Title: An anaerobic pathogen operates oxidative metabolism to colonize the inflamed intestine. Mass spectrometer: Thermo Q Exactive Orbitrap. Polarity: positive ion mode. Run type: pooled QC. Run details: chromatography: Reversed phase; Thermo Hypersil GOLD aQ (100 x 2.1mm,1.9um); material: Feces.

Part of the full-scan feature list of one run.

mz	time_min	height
499.3281	6.58	1.0e6
229.0974	6.61	2.9e6
311.6817	6.61	1.1e6
211.1330	6.61	5.2e5
193.1225	6.61	4.6e5
354.2027	6.61	3.4e5
378.7073	6.63	1.3e6
565.1553	6.63	1.2e6
568.3091	6.63	9.5e5
537.3013	6.63	7.6e5
288.1918	6.66	1.0e6
252.1595	6.66	6.7e5
177.0548	6.66	5.1e5
389.2394	6.66	4.3e5
271.1729	6.68	2.9e6
302.2074	6.68	2.4e6
672.8597	6.68	8.1e5
291.1738	6.68	6.6e5
430.2662	6.68	4.6e5
283.1077	6.71	2.7e6
118.0862	6.71	2.0e6
83.0609	6.71	7.5e5
81.5211	6.71	3.9e5
288.1813	6.71	3.8e5
387.1560	6.73	2.5e6
229.0975	6.73	2.5e6
269.0899	6.73	2.0e6
235.1112	6.73	1.9e6
292.1659	6.73	1.7e6
387.2602	6.73	9.6e5
460.2764	6.73	3.6e5
246.1019	6.75	2.8e6
344.7068	6.75	9.5e5
388.2536	6.77	7.6e5
225.1123	6.77	6.4e5
360.2131	6.77	4.2e5
234.1490	6.80	1.4e6
74.0964	6.80	8.7e5
252.1596	6.80	4.4e5
632.2774	6.80	3.9e5
346.1974	6.83	1.1e6
239.1391	6.83	6.0e5
302.1137	6.83	5.7e5
106.0863	6.83	4.7e5
337.1758	6.83	4.1e5
557.3023	6.85	4.0e5
193.1225	6.88	8.7e5
211.1330	6.88	7.6e5
218.1025	6.88	6.4e5
435.2355	6.88	3.5e5
328.2118	6.90	1.4e6
305.1358	6.90	1.2e6
326.1709	6.90	4.0e5
315.1661	6.93	2.2e6
282.1700	6.93	1.5e6
328.2231	6.93	1.3e6
679.8670	6.93	4.9e5
304.1655	6.93	4.6e5
171.1380	6.93	4.2e5
297.1445	6.93	3.3e5
587.1373	6.95	7.8e5
321.1479	6.98	1.2e6
359.1819	6.98	3.8e5
246.1701	7.00	5.7e5
129.1274	7.00	4.1e5
631.3662	7.03	1.7e6
346.1972	7.03	1.2e6
576.2816	7.03	5.4e5
289.1183	7.03	5.1e5
189.1486	7.03	5.0e5
147.0441	7.03	4.6e5
407.2002	7.03	4.2e5
360.2129	7.05	6.1e5
375.1298	7.05	3.8e5
324.1554	7.05	3.6e5
369.1656	7.08	2.7e6
378.1296	7.10	7.2e5
444.2817	7.10	6.9e5
685.3757	7.13	6.8e5
446.2565	7.13	3.9e5
323.6921	7.13	3.4e5
193.1225	7.15	1.3e6
274.2014	7.15	4.1e5
574.9406	7.15	4.1e5
211.1330	7.18	2.2e6
538.2863	7.18	1.6e6
246.1701	7.18	1.2e6
209.1537	7.18	9.3e5
360.2130	7.18	6.4e5
174.0551	7.21	2.2e6
248.1143	7.21	1.3e6
207.1381	7.21	1.2e6
147.0635	7.21	1.0e6
394.7426	7.21	6.3e5
98.5122	7.21	4.5e5
113.9637	7.21	4.0e5
435.2583	7.23	2.3e6
330.2387	7.23	1.4e6
74.0964	7.23	1.3e6
403.2551	7.23	7.3e5
